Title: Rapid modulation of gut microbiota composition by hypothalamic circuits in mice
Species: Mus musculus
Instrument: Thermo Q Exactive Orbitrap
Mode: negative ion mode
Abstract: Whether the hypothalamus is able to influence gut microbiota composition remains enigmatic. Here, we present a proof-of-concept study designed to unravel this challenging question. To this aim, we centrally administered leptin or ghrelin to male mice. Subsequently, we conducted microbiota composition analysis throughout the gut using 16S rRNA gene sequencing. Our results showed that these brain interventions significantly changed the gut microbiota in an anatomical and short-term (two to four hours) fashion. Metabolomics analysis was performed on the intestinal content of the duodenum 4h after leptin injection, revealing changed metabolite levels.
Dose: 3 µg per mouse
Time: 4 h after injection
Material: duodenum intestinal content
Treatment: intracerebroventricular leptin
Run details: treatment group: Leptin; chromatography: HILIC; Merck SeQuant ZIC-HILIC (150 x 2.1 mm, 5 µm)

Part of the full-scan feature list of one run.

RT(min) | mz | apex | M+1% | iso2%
8.58 | 191.0205 | 2.6e5 | - | -
8.58 | 289.0691 | 2.6e5 | - | -
8.58 | 500.3085 | 2.2e5 | - | -
8.58 | 112.0529 | 2.1e5 | - | -
8.58 | 362.1752 | 2.1e5 | - | -
8.58 | 182.9828 | 2.0e5 | - | -
8.58 | 499.2947 | 1.9e5 | - | -
8.58 | 461.2404 | 1.9e5 | - | -
8.58 | 111.0100 | 1.6e5 | - | -
8.58 | 172.9588 | 1.6e5 | - | -
8.58 | 403.2018 | 1.4e5 | - | -
8.58 | 567.3518 | 1.4e5 | - | -
8.58 | 405.2144 | 1.4e5 | - | -
8.58 | 433.2120 | 1.3e5 | - | -
8.58 | 593.2283 | 1.2e5 | - | -
8.58 | 475.2202 | 1.1e5 | - | -
8.58 | 526.3238 | 7.5e4 | - | -
8.58 | 128.9609 | 7.2e4 | - | -
8.58 | 174.0134 | 7.0e4 | - | -
8.58 | 84.0096 | 6.6e4 | - | -
8.58 | 139.0048 | 5.6e4 | - | -
8.58 | 541.3352 | 4.9e4 | - | -
8.58 | 165.0315 | 4.8e4 | - | -
8.58 | 143.0361 | 4.6e4 | - | -
8.58 | 164.0520 | 4.4e4 | - | -
8.58 | 239.0773 | 4.4e4 | - | -
8.58 | 114.0208 | 4.3e4 | - | -
8.58 | 145.0630 | 3.9e4 | - | -
8.58 | 125.0005 | 3.7e4 | - | -
8.58 | 182.0466 | 3.6e4 | - | -
8.58 | 84.9437 | 3.0e4 | - | -
8.63 | 283.0781 | 7.2e5 | - | -
8.63 | 80.9752 | 6.2e5 | - | -
8.63 | 296.6169 | 5.7e5 | - | -
8.63 | 322.1539 | 5.4e5 | - | -
8.63 | 166.9947 | 2.2e5 | - | -
8.63 | 135.9721 | 2.1e5 | - | -
8.63 | 324.1510 | 1.7e5 | - | -
8.63 | 528.2377 | 1.3e5 | - | -
8.63 | 442.2671 | 1.0e5 | - | -
